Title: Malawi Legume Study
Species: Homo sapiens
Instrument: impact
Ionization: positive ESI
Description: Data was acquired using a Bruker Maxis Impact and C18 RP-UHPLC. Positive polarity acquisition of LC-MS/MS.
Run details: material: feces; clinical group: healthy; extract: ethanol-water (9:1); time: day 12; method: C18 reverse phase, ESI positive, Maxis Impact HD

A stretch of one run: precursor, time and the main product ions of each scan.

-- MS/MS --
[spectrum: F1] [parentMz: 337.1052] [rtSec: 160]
     peak_mz    Abund (%)
     91.0534            4
    145.0686            4
    181.0186            6
    215.0531            6
    260.9493            3
    285.1705            4
    289.0831            4
    331.0949            4
    333.0959           10
    337.1057          100

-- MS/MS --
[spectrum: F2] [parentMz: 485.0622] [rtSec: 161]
     peak_mz    Abund (%)
    167.0841            7
    201.1248            7
    215.1461            8
    229.1601            8
    266.9823           10
    318.1419           14
    327.0194            7
    373.6579            7
    442.0706            9
    485.0574          100

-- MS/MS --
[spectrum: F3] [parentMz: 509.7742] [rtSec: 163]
     peak_mz    Abund (%)
     84.0790            9
     86.0981           23
    120.0803            9
    187.1082          100
    197.1307           16
    203.1026           11
    211.1462           10
    215.1448           12
    288.1338            9
    300.1894           15

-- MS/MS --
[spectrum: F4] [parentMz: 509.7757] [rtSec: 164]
     peak_mz    Abund (%)
     86.0957           25
    187.1077          100
    187.1431           12
    188.1070           13
    197.1286           15
    201.0951            8
    285.0656            9
    300.1952            9
    359.1605           13
    498.7378           10

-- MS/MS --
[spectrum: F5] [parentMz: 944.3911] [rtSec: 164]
     peak_mz    Abund (%)
     86.0995           22
    104.0103            9
    136.0757           24
    345.1450            9
    556.2292           10
    673.7618           11
    810.3228           11
    834.5666           11
    853.6889           10
    944.3975          100

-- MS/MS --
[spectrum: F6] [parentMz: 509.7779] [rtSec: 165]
     peak_mz    Abund (%)
     86.0963           22
    187.1067          100
    226.1342           15
    229.0647           14
    363.0804           16
    403.1391           14
    466.1889           12
    507.2527           14
    507.3064           14
    508.2538           18

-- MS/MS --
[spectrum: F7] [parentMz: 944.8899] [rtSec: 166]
     peak_mz    Abund (%)
     86.0969           24
    282.1109            9
    496.7417           11
    595.7612            8
    635.6508            8
    656.3130            8
    795.7762           11
    809.8228           10
    865.3578            8
    944.8895          100

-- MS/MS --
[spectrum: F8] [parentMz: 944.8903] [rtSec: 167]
     peak_mz    Abund (%)
     86.1013           17
    136.0764           40
    199.1116           18
    227.1150           13
    239.0973           15
    528.9766           10
    590.7900           11
    671.8792           10
    715.7927           16
    944.8906          100

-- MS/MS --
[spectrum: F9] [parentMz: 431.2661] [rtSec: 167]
     peak_mz    Abund (%)
    171.1164            6
    173.1332            7
    180.1035            9
    182.0513            5
    221.1304            9
    247.1446            7
    262.1927           10
    307.1884           45
    308.1959           11
    431.2667          100

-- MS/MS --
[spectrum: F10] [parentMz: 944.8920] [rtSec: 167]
     peak_mz    Abund (%)
    199.1104           15
    227.1158           15
    286.1269           18
    345.1423           15
    455.2090           18
    684.4929           18
    784.3202           20
    893.3793           23
    899.3874           15
    944.8938          100

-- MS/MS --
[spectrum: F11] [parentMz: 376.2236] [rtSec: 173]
     peak_mz    Abund (%)
     86.0950           20
    120.0824           35
    198.0484           16
    217.1390           30
    245.1293           48
    245.1907           23
    263.1433           60
    365.8666           17
    374.1740           26
    376.2263          100

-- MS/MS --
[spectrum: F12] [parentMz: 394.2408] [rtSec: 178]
     peak_mz    Abund (%)
    120.0813           43
    157.1000           32
    226.1557           26
    229.1546           70
    230.1626           24
    271.1227           21
    328.6949           46
    329.1942           39
    370.1723           23
    394.2372          100

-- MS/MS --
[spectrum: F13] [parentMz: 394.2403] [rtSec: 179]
     peak_mz    Abund (%)
    129.1053           22
    157.0971           23
    226.1578           17
    229.1547          100
    230.1620           28
    271.1231           19
    314.6956           37
    328.6945           65
    371.2390           20
    394.2393           83

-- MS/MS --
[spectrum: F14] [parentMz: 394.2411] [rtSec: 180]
     peak_mz    Abund (%)
    120.0816           18
    129.1036           15
    157.0986           17
    229.1565          100
    266.1686           19
    313.1920           22
    328.6929           37
    329.1890           23
    351.2236           19
    394.2399           63

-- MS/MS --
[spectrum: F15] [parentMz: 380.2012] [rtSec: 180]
     peak_mz    Abund (%)
    120.0758            4
    121.0843            4
    162.0921            5
    180.0751            5
    180.1027          100
    181.1070           16
    303.1707           84
    304.1753            9
    320.1564            4
    332.1888            4

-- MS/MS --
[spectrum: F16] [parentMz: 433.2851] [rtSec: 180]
     peak_mz    Abund (%)
     84.0469            9
     86.0983           13
    132.1226           10
    138.0923           11
    180.1017           94
    181.1056           20
    303.1730          100
    304.1700           22
    414.7696           10
    431.1563           11

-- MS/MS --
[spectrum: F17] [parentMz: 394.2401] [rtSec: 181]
     peak_mz    Abund (%)
    120.0799           43
    229.1584          100
    271.1236           39
    313.1865           26
    314.6938           28
    315.1936           22
    328.6870           37
    350.7222           23
    351.2294           22
    394.2394           64

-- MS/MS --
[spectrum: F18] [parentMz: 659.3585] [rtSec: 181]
     peak_mz    Abund (%)
    157.0627           19
    175.0742           20
    226.1557           37
    228.0989           26
    229.1552           69
    246.1073           16
    333.1430           13
    376.2249           12
    493.2841           17
    659.3536          100

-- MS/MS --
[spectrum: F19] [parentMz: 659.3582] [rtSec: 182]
     peak_mz    Abund (%)
    157.0598            9
    175.0703            8
    226.1559           23
    227.1530            9
    228.0992           35
    229.1541           46
    230.1554            8
    333.1460           11
    493.2778            8
    659.3599          100

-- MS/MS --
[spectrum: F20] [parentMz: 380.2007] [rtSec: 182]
     peak_mz    Abund (%)
    120.0806            6
    121.0884            5
    124.0761           18
    138.0947            6
    180.1011          100
    181.1082           13
    257.0864            5
    303.1688           88
    304.1731           22
    380.1975           11

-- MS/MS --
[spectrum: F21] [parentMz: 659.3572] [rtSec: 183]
     peak_mz    Abund (%)
    157.0609           13
    226.1535           18
    228.0976           23
    229.1571           52
    246.1079           25
    315.1306           10
    333.1463           14
    376.2239           14
    493.3015           10
    659.3588          100

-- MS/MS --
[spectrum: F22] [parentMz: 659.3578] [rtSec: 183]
     peak_mz    Abund (%)
    129.1024           15
    175.0699            8
    226.1541           20
    228.0971           10
    229.1557           34
    230.1599            8
    333.1394           12
    376.2193           11
    493.2864           10
    659.3574          100

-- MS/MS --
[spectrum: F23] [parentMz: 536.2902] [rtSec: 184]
     peak_mz    Abund (%)
     86.0971           10
    124.0784            9
    180.1034          100
    181.1032            9
    229.1614           17
    234.1293           28
    303.1716           76
    304.1722           27
    493.7944           10
    536.2889           43

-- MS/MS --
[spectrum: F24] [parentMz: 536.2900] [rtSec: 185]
     peak_mz    Abund (%)
    120.0833            5
    124.0765           16
    180.1012          100
    181.1033           13
    229.1580           16
    234.1258           30
    293.1414            8
    303.1688           29
    304.1756           10
    536.2892           27

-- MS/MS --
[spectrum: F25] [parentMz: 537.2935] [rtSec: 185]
     peak_mz    Abund (%)
    120.0821           12
    124.0742            8
    179.0916            7
    180.1024          100
    181.1049           19
    229.1520           24
    234.1285           32
    303.1708           76
    304.1702            9
    535.2226           11

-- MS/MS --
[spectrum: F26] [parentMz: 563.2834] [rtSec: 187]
     peak_mz    Abund (%)
    159.0941           86
    246.1211           27
    301.1571           33
    302.1610           15
    318.1835           27
    404.1919           14
    414.1725           18
    432.1876           13
    545.2781           18
    563.2819          100

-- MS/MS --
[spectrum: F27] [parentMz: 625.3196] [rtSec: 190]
     peak_mz    Abund (%)
    245.9356            5
    247.9337            4
    393.9752            3
    415.9743            3
    455.9862            4
    477.9929            3
    540.0064           11
    558.0198            5
    622.0301          100
    623.0317           27

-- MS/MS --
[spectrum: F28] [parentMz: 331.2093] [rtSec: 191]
     peak_mz    Abund (%)
     86.0941           10
    149.0590           29
    204.9345            9
    210.1210           12
    227.1461           10
    230.9515           10
    290.8939            9
    302.1617           11
    306.1170            9
    331.2104          100

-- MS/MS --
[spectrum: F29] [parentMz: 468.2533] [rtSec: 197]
     peak_mz    Abund (%)
    211.1193           18
    212.1324           19
    225.1387           16
    271.1479           22
    285.1575           23
    343.1657           23
    344.1263           16
    344.1735           99
    345.1795           32
    468.2505          100

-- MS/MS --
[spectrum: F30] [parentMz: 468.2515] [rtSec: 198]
     peak_mz    Abund (%)
    197.1042            7
    211.1234           12
    271.1476           10
    283.1434           10
    285.1583           37
    286.1652           10
    343.1659           15
    344.1763          100
    345.1765           31
    468.2487           63

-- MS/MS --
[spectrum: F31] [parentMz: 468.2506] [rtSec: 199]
     peak_mz    Abund (%)
    211.1255           28
    225.1373           10
    269.1312            9
    270.1375            9
    271.1458           10
    285.1577           33
    343.1634           22
    344.1730           85
    345.1761           29
    468.2516          100

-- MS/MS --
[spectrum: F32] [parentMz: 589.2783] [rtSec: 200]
     peak_mz    Abund (%)
    132.1007           15
    285.1400            7
    303.1662            8
    325.1686            8
    343.1664          100
    344.1702            7
    356.1902            7
    454.1912            7
    461.7597            7
    587.3065           12

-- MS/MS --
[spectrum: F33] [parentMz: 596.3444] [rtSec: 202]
     peak_mz    Abund (%)
    180.0991            8
    185.0989            6
    195.1159            9
    271.1462            5
    307.1835            6
    344.1659            6
    471.2534           12
    472.2639           11
    593.3267            9
    596.3425          100

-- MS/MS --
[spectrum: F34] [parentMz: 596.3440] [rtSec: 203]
     peak_mz    Abund (%)
    112.0777            7
    180.1086           11
    195.1124           10
    306.1830            8
    331.1708           12
    471.2573           21
    472.2650           18
    473.2724           10
    593.3066            7
    596.3483          100

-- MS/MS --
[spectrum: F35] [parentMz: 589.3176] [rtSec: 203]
     peak_mz    Abund (%)
     95.0516            6
    158.0966            6
    180.1020           10
    343.1642          100
    344.1707           16
    412.2766            6
    466.2384            7
    470.0772            9
    587.2852            7
    589.3090           18

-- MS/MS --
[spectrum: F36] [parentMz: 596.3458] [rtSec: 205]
     peak_mz    Abund (%)
    180.1078            4
    195.1141            5
    294.1837            5
    306.1819           10
    331.1611            5
    343.1701            5
    471.2630           17
    472.2782            6
    593.3286            5
    596.3458          100

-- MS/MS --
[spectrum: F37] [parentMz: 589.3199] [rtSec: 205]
     peak_mz    Abund (%)
    199.1352            8
    200.1246            6
    343.1662          100
    344.1667           11
    456.1961            7
    467.2517           10
    512.5657            7
    527.1927            7
    587.3066           11
    589.3188           32

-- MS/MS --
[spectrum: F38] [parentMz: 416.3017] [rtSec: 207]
     peak_mz    Abund (%)
     85.0267            7
    220.0989            8
    232.1135            6
    234.1131           11
    235.1202            8
    249.1342            5
    294.1375          100
    295.1400           23
    360.1495            5
    416.3006           92

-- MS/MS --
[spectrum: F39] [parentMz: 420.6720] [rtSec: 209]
     peak_mz    Abund (%)
    130.0642           23
    140.0705            7
    180.1044            9
    284.1111            9
    294.1384           13
    295.1396           11
    303.1705            8
    324.0957            7
    418.2196            7
    420.6733          100

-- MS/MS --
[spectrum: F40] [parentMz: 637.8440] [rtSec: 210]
     peak_mz    Abund (%)
    226.1225           19
    228.1315           12
    229.1561          100
    233.1639           11
    355.1702           15
    358.2024           10
    373.1833           10
    480.2277           14
    545.3125           20
    583.3075           26

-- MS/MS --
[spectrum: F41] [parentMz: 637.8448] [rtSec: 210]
     peak_mz    Abund (%)
    185.1660           10
    213.1599           11
    229.1551          100
    230.1611           15
    333.1566           11
    341.2183            9
    517.3078           11
    545.3081           14
    583.3083           24
    637.8522           10

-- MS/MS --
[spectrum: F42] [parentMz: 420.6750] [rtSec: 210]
     peak_mz    Abund (%)
    130.0666           21
    216.0352           10
    234.1153            9
    235.0941           11
    263.1385            8
    276.1081           10
    294.1330           18
    401.3096           17
    413.6780           16
    420.6738          100

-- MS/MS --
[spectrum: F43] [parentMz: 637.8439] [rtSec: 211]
     peak_mz    Abund (%)
    226.1162            7
    229.1548          100
    230.1585           21
    355.1581           12
    358.1993            8
    502.2403           11
    517.3154           10
    545.3072           13
    546.3162            8
    583.3140           20

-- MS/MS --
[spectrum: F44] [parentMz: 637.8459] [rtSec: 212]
     peak_mz    Abund (%)
    185.1636            9
    229.1557          100
    230.1579           25
    305.1695            7
    333.1654            7
    341.2209            8
    355.1633            7
    358.1956           17
    545.3137           19
    583.3117           32

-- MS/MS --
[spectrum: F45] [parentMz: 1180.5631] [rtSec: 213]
     peak_mz    Abund (%)
    216.1017            6
    277.1214            9
    391.1620           15
    427.1272            6
    460.2413            6
    618.3009            7
    702.3143            7
    904.4452            6
   1144.5586            6
   1180.5642          100

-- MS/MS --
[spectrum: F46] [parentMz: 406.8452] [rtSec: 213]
     peak_mz    Abund (%)
     86.0949           32
    120.0824          100
    170.0666           13
    255.0279           12
    282.0269           12
    299.0847           12
    330.1132           12
    342.1083           13
    342.1802           13
    406.8432           80

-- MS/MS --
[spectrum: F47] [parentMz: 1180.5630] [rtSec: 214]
     peak_mz    Abund (%)
    200.1405            5
    244.0972            4
    249.1257            7
    277.1191            6
    374.1410            4
    391.1622            7
    392.1635            5
    601.2673            5
   1163.5366            5
   1180.5627          100

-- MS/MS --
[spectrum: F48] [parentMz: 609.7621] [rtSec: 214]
     peak_mz    Abund (%)
    120.0838            7
    202.1349            9
    331.1646            8
    343.1632            9
    359.1572            8
    365.1427            8
    397.1617            7
    484.2382           10
    607.3284           10
    609.7571          100

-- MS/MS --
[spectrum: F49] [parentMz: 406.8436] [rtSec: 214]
     peak_mz    Abund (%)
    120.0805          100
    143.1247            8
    180.1034            8
    190.0476            9
    222.0785            7
    267.0425            9
    354.2748           16
    356.2743            7
    392.4727            9
    406.8446           35

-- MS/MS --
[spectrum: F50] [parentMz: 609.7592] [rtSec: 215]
     peak_mz    Abund (%)
    120.0824           10
    180.1049           15
    204.0883           17
    320.1996           11
    343.1691           10
    365.1448           19
    485.2766           11
    553.2217           13
    607.3073           10
    609.7614          100

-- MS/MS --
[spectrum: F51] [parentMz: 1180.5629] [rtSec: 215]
     peak_mz    Abund (%)
    249.1271            7
    277.1160            8
    391.1615            8
    591.3254            9
    592.3176            5
    618.2875            5
    759.3209            5
    846.3650            4
    863.3957            5
   1180.5592          100

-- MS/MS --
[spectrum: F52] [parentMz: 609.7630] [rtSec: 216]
     peak_mz    Abund (%)
    120.0816           23
    159.0931           12
    180.1035           17
    187.1078           22
    343.1625           27
    365.1460           31
    366.1596           21
    447.2783           13
    553.7161           14
    609.7623          100

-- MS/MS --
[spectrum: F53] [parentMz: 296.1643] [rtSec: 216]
     peak_mz    Abund (%)
    124.0760          100
    125.0836           63
    126.0962           12
    136.0754           28
    164.0710           17
    211.1234           15
    271.1383           15
    285.1600           13
    287.1559           15
    296.1626           92

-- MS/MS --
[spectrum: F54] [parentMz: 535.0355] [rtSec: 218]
     peak_mz    Abund (%)
    188.0757           31
    301.9841           19
    302.9895           62
    348.9766           31
    411.2168           36
    429.2340           22
    483.2614           32
    511.2588           76
    512.2668           20
    535.0344          100

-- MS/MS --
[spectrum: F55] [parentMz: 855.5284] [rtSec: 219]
     peak_mz    Abund (%)
    411.2177           25
    412.2224           10
    429.2335           39
    430.2371            8
    447.2412           47
    448.2693           10
    465.2527           18
    466.2632            6
    837.5182           10
    855.5308          100

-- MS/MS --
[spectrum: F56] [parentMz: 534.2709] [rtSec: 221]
     peak_mz    Abund (%)
    410.2216           10
    411.2222           37
    429.2340           47
    430.2366           11
    447.2426           31
    465.2516           36
    483.2606           27
    484.2663           11
    511.2610          100
    512.2634           26

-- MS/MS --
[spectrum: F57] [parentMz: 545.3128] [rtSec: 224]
     peak_mz    Abund (%)
    156.0768           33
    271.1453           48
    297.1573           37
    298.1706           24
    419.2223           43
    420.2275           46
    421.2351           70
    422.2427           34
    543.2984           54
    545.3108          100

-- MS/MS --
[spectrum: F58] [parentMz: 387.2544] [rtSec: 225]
     peak_mz    Abund (%)
     86.0959           16
     95.0861           18
     99.0461           35
    213.1320           19
    323.1617           17
    326.1803           16
    327.2328           20
    351.2280           32
    369.2442           19
    387.2547          100

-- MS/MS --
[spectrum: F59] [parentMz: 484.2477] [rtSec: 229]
     peak_mz    Abund (%)
    162.1154           26
    201.0512           12
    212.1307           14
    331.1641           28
    359.1622          100
    360.1628           17
    413.3143           14
    431.3063           13
    449.3362           16
    484.2445           25

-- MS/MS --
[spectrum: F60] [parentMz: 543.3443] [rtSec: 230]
     peak_mz    Abund (%)
    102.0990            6
    410.3410           11
    427.3679           47
    428.3548           11
    428.3740           12
    445.3782          100
    446.3487           13
    446.3846           25
    463.3868           22
    464.4047            7

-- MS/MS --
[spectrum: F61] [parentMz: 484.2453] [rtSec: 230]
     peak_mz    Abund (%)
    271.1504           24
    299.1367           18
    331.1632           33
    332.1685           29
    358.1564           22
    359.1599          100
    360.1583           29
    362.1562           18
    482.2314           30
    484.2431           31

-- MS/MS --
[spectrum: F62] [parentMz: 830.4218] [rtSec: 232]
     peak_mz    Abund (%)
    170.0556           18
    211.1073           18
    256.1437           41
    257.1473           39
    274.1265           35
    274.1764           17
    284.1421           23
    557.3132           32
    558.3094           17
    830.4271          100

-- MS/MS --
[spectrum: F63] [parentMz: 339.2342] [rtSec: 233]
     peak_mz    Abund (%)
     95.0888            8
    145.0987            8
    209.1350           13
    242.1629           10
    257.1551           11
    279.1671           13
    321.2256            8
    337.1078          100
    337.6910           16
    339.2314           37

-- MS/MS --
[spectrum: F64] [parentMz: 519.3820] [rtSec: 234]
     peak_mz    Abund (%)
    131.1192           75
    180.1032           19
    229.1547           15
    335.2372           16
    353.2440           23
    465.3404           19
    481.2600           16
    483.3542           36
    501.3689           69
    519.3810          100

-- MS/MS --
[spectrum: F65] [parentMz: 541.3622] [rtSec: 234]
     peak_mz    Abund (%)
    279.1270           14
    407.1871           14
    409.1833           12
    445.2122           10
    481.2272           16
    483.2660           10
    525.2855           10
    539.2634           11
    539.2975           11
    541.3632          100

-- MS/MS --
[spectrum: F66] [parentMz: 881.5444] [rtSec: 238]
     peak_mz    Abund (%)
    337.2557            7
    355.2646          100
    356.2680           27
    357.2763           11
    373.2755           79
    374.2773           25
    391.2843           35
    392.2895            6
    783.5786            8
    784.5806            6

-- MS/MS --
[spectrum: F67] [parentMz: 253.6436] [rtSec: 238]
     peak_mz    Abund (%)
    137.0841           24
    176.0788           33
    177.0820           20
    193.0387           18
    199.1600           19
    224.1264          100
    233.1282           42
    242.1345           92
    243.0903           23
    244.1375           18

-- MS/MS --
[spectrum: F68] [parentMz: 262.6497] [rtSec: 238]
     peak_mz    Abund (%)
    133.1008           12
    196.0976           16
    203.1017           16
    215.1194           24
    217.0749           14
    223.1145           16
    224.1286          100
    242.1368           50
    251.1436           15
    261.1096           32

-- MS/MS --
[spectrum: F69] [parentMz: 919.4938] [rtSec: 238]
     peak_mz    Abund (%)
    411.2205           23
    429.2302           14
    447.2411           11
    465.2551           10
    527.1998           12
    545.2161           26
    546.2116           10
    563.2211          100
    564.2211           21
    919.4879           32

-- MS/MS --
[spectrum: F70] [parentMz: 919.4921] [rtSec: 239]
     peak_mz    Abund (%)
    393.2136           21
    411.2168           21
    463.2373           40
    481.2486           22
    545.2094           35
    561.2022           86
    562.2046           20
    563.2184          100
    917.4725           37
    919.4825           22

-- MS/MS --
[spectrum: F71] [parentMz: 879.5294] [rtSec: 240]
     peak_mz    Abund (%)
    353.2498           44
    355.2653          100
    356.2668           36
    357.2763           21
    371.2579           48
    373.2739           78
    389.2672           80
    390.2701           20
    391.2852           25
    407.2791           77

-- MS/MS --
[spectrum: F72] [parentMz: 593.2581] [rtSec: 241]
     peak_mz    Abund (%)
    343.1685          100
    344.1697           29
    413.2368           33
    431.2480           21
    493.1922           22
    511.2073           34
    512.2064           15
    529.2161           50
    530.2230           20
    591.3196           59

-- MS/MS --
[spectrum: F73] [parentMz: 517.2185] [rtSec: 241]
     peak_mz    Abund (%)
    102.0678           11
    142.9392          100
    199.1498           10
    201.1544           18
    291.1579           13
    393.6616           15
    416.3054           11
    475.2802           12
    507.7531           15
    517.2224           40

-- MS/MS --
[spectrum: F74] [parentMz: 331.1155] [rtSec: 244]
     peak_mz    Abund (%)
    115.0097            8
    149.0601           37
    227.0703            9
    247.1562            9
    293.1916           11
    302.1608           15
    303.1886            8
    321.1498           13
    323.1389           10
    331.1143          100

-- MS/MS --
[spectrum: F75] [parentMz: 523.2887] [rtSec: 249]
     peak_mz    Abund (%)
    131.1183           41
    157.1014           20
    274.1300           24
    398.2070          100
    467.3616           54
    483.2694           30
    485.3773           16
    503.3719           19
    521.3961           42
    523.2958           50

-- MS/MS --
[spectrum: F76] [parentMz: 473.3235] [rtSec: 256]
     peak_mz    Abund (%)
    145.1032           10
    161.1330           11
    176.8287           11
    227.1776           13
    398.3055           12
    429.2513           19
    435.2602           16
    463.2925           12
    471.3106           12
    473.3202          100

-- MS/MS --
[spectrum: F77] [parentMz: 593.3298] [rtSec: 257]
     peak_mz    Abund (%)
     89.0613           10
    124.0791           10
    180.1015           15
    301.1565           36
    303.1717           32
    343.1657          100
    344.1678           28
    466.2376           11
    571.2676           16
    591.3190           81

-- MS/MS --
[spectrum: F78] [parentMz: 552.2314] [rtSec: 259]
     peak_mz    Abund (%)
    395.2277           18
    413.2383           39
    414.2365           10
    431.2522           13
    493.1919           23
    511.2050           25
    512.2057           12
    529.2128          100
    530.2197           25
    531.2115            9

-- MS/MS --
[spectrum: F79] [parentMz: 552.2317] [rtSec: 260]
     peak_mz    Abund (%)
    395.2257           11
    413.2372           34
    414.2421            9
    431.2486           16
    493.1930           14
    511.2059           20
    512.2164            8
    529.2153          100
    530.2200           23
    531.2126           10

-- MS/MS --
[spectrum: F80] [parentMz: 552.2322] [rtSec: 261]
     peak_mz    Abund (%)
    395.2260           10
    413.2365           31
    414.2421           12
    431.2458           14
    493.1958           20
    511.2054           24
    512.2155            6
    529.2163          100
    530.2181           32
    531.2147           11

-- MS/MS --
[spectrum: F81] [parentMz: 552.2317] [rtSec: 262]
     peak_mz    Abund (%)
    395.2284           22
    413.2372           41
    414.2404           19
    431.2478           21
    493.1960           31
    511.2033           36
    512.2080           15
    529.2154          100
    530.2172           31
    531.2173           11

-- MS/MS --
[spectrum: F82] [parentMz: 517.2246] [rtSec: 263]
     peak_mz    Abund (%)
    142.9381          100
    145.1346           16
    160.9504            8
    162.1096           11
    357.2779            9
    381.3204           11
    476.1823            8
    483.4007           14
    501.4099            7
    517.2217           76

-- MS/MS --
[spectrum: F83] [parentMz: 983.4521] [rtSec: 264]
     peak_mz    Abund (%)
    357.2782           34
    395.2249           17
    413.2380           31
    493.1952           37
    511.2061           46
    512.2021           14
    529.2161          100
    530.2191           16
    885.4937           32
    886.4871           26

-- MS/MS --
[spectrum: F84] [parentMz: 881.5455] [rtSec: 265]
     peak_mz    Abund (%)
    159.1165            9
    161.1346           11
    355.2655          100
    356.2677           30
    357.2780           10
    373.2755           93
    374.2800           30
    391.2848           13
    409.2956           66
    410.3004           22

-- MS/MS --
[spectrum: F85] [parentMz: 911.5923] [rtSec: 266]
     peak_mz    Abund (%)
    357.2821            9
    367.3041           16
    385.3109          100
    386.3179           24
    403.3252           66
    404.3274           24
    421.3304           23
    422.3344            8
    439.3438           12
    813.6198           11

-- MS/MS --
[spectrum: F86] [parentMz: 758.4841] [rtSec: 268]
     peak_mz    Abund (%)
    129.1012           55
    159.0916           46
    159.1322           11
    184.0808           11
    315.1868           32
    359.2696           11
    627.3824           22
    659.5690           12
    755.4261           11
    758.4744          100

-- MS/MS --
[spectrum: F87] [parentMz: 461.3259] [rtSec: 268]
     peak_mz    Abund (%)
    105.0679            8
    143.0149            8
    156.0816            8
    161.1326            8
    162.1139            9
    225.1591            7
    247.0159           10
    284.0723            8
    447.2447            8
    461.3205          100

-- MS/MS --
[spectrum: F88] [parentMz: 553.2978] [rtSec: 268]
     peak_mz    Abund (%)
    395.2252           22
    413.2365           39
    414.2427           12
    431.2462           15
    493.1951           30
    511.2087           33
    529.2161          100
    530.2200           19
    531.2177            9
    553.2930           20

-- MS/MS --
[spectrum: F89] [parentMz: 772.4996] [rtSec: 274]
     peak_mz    Abund (%)
    129.1027           47
    132.0801           10
    159.0922           34
    298.1546           23
    315.1808           30
    316.1821            9
    359.2664           13
    623.3992            9
    641.4119           10
    772.4951          100

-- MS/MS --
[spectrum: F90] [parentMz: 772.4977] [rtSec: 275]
     peak_mz    Abund (%)
    129.1029           39
    159.0920           34
    298.1569           27
    315.1826           28
    359.2686            7
    373.2839           10
    396.2388            7
    641.4056           11
    642.4044           10
    772.4970          100

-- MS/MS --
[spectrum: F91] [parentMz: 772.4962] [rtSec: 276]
     peak_mz    Abund (%)
    129.1035           35
    159.0925           38
    170.0607           10
    187.0862            7
    298.1552           16
    315.1821           34
    623.3895            8
    641.4056           20
    642.4122            8
    772.4969          100

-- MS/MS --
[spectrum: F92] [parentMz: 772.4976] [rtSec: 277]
     peak_mz    Abund (%)
    129.1028           65
    159.0927           62
    160.0939            8
    170.0615           11
    298.1573           21
    315.1835           23
    316.1854           10
    373.2776           15
    641.4115           16
    772.4997          100

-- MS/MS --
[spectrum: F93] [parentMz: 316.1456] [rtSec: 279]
     peak_mz    Abund (%)
    124.0761            9
    149.0604           12
    180.1033          100
    181.1082           10
    204.0369            6
    222.0472            7
    240.0556           29
    258.0651            8
    303.1696           31
    304.1754            5

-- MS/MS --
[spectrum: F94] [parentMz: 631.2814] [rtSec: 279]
     peak_mz    Abund (%)
    180.1025            7
    236.0596            8
    347.1228           21
    365.1085            7
    365.1443           24
    366.1497            9
    377.1294            7
    400.1310           10
    508.2140           10
    631.2766          100

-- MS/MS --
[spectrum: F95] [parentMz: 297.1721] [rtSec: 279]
     peak_mz    Abund (%)
    120.0811           15
    124.0742           17
    125.0847           28
    126.0906           39
    131.0745           26
    154.0762           61
    166.0875          100
    180.1034           73
    181.1040           14
    235.1348           24

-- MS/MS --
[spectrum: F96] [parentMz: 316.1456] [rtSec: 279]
     peak_mz    Abund (%)
    124.0770           12
    149.0587           21
    180.1041          100
    196.0644            9
    222.0464           17
    240.0557           22
    258.0676           17
    303.1721           43
    304.1756           21
    316.1432           10

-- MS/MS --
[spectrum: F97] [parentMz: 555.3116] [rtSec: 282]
     peak_mz    Abund (%)
     85.0272            6
    144.1016            7
    164.0388           10
    198.0609            5
    331.2021            5
    413.2438            5
    427.2728            7
    553.2395            7
    553.2932           13
    555.3124          100

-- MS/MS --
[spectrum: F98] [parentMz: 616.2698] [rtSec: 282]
     peak_mz    Abund (%)
    202.0849           36
    313.1539           61
    325.1530           29
    413.2387           67
    431.2491           38
    493.1924           36
    511.2045          100
    512.2097           21
    529.2191           56
    552.2273           20

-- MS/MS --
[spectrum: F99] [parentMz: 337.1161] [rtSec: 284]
     peak_mz    Abund (%)
    126.0891           23
    180.1040          100
    204.0377           48
    224.0554           22
    240.0546           25
    244.1417           24
    285.7185           23
    303.1741           87
    303.2083           22
    316.1454           81

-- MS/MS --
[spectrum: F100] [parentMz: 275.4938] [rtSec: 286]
     peak_mz    Abund (%)
    106.0868           51
    130.0630           73
    142.9770           61
    159.1239          100
    196.0308           49
    211.1207           51
    215.1172           53
    228.9503           51
    233.1179           67
    273.0186           71

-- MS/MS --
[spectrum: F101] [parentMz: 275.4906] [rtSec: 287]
     peak_mz    Abund (%)
    102.0939           51
    130.0656          100
    206.1164           53
    225.8338           55
    227.0344           54
    229.9939           88
    233.1243           47
    237.1493           51
    255.0193           68
    256.1520           68

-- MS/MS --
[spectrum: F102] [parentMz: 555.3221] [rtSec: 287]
     peak_mz    Abund (%)
     85.0277          100
    144.1023           46
    205.1241           27
    329.1734           30
    357.2843           32
    424.2586           32
    465.1639           27
    496.6779           31
    534.0344           27
    553.2925           61

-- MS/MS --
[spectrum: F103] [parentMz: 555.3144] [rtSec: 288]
     peak_mz    Abund (%)
     85.0269           13
    122.0264            9
    130.0496            5
    130.0908            5
    164.9200            7
    201.1652            7
    274.1194            7
    333.2097            6
    553.2991           21
    555.3111          100

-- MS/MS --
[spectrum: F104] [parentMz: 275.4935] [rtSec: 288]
     peak_mz    Abund (%)
    130.0623           72
    155.0512           41
    197.0966           41
    215.1315           72
    241.1588           76
    242.1364          100
    254.1394           86
    256.2719           67
    262.1500           55
    265.1532           87

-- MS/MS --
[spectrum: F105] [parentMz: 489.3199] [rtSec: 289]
     peak_mz    Abund (%)
     85.0266            5
    162.1126            6
    413.3005            6
    427.3195            6
    428.3198           11
    443.3086            8
    457.0862            5
    462.2773            5
    471.3127           26
    489.3208          100

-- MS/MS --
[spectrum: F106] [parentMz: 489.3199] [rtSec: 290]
     peak_mz    Abund (%)
    162.1100           14
    215.1476            6
    260.2691            8
    427.3148            9
    428.3233            5
    429.3225            4
    468.9006            5
    471.3073           19
    471.6764            5
    489.3212          100

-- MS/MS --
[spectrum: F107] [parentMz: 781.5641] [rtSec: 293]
     peak_mz    Abund (%)
    129.1031           25
    159.0953           26
    315.1833           20
    337.2560           34
    355.2661           79
    356.2625           20
    373.2797           77
    374.2808           25
    391.2819          100
    392.2866           44

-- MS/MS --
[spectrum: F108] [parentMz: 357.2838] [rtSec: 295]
     peak_mz    Abund (%)
    109.1026           45
    119.0822           57
    135.1165           48
    147.1158           60
    159.1190           48
    161.1329          100
    163.1518           57
    201.1624           98
    223.9569           47
    339.2663           58

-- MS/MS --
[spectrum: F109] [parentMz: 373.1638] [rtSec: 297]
     peak_mz    Abund (%)
    159.1137           16
    233.1994           13
    313.2083           14
    328.0945           12
    336.3248           25
    355.2676           62
    371.2215           17
    371.3027           18
    371.3625           78
    373.1620          100

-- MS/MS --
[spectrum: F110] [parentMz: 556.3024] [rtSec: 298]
     peak_mz    Abund (%)
     85.0288          100
    145.1025           71
    223.0381           63
    333.2113           92
    373.1695           73
    520.3519           71
    536.2678           65
    553.2864           86
    553.3300           67
    554.3026           67

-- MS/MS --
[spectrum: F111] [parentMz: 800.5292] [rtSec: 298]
     peak_mz    Abund (%)
    129.1022           40
    159.0930           32
    170.0632           17
    198.1664           10
    298.1590           18
    315.1882           26
    410.2446           13
    411.2619           14
    538.3411           11
    800.5264          100

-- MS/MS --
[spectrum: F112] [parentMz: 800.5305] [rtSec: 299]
     peak_mz    Abund (%)
    129.1026           22
    159.0918           23
    197.1668            6
    298.1610           11
    299.1650            5
    315.1846           12
    428.2704            5
    651.4274            5
    669.4214            9
    800.5302          100

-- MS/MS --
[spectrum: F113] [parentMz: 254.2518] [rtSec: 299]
     peak_mz    Abund (%)
    123.1173            5
    140.0886            6
    162.1119            6
    175.0804            4
    215.1098            5
    224.2388            4
    232.0700            5
    232.9021            5
    236.2360            9
    254.2519          100

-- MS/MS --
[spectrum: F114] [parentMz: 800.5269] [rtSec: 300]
     peak_mz    Abund (%)
    129.1020           40
    159.0916           54
    170.0619           11
    211.0891           14
    271.1697            9
    298.1548           17
    315.1839           74
    410.2543           15
    669.4332           15
    800.5302          100

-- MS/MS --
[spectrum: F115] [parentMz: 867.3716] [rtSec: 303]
     peak_mz    Abund (%)
    201.1230            9
    299.1394           15
    437.1890           32
    453.1661          100
    454.1702           83
    455.1713           18
    528.9485            9
    699.7810            9
    737.7526           12
    865.7949           10

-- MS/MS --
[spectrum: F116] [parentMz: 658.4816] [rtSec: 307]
     peak_mz    Abund (%)
    117.0898          100
    118.0962           13
    175.1347           44
    233.1756           39
    291.0045           13
    291.2230           15
    366.7005           15
    493.2686           22
    520.2507           14
    654.3793           15

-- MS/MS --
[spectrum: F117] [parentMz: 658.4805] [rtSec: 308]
     peak_mz    Abund (%)
    117.0917          100
    175.1326           36
    195.1373            7
    208.9740            7
    233.1758           43
    234.1825            9
    291.2199           13
    299.3028            8
    302.9429            8
    408.3006            8

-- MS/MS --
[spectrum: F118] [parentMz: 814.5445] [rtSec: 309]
     peak_mz    Abund (%)
    129.1023           15
    159.0936           52
    170.0630           28
    298.1564           21
    315.1850           44
    373.2908           20
    424.2578           23
    425.2711           14
    683.4615           34
    814.5480          100
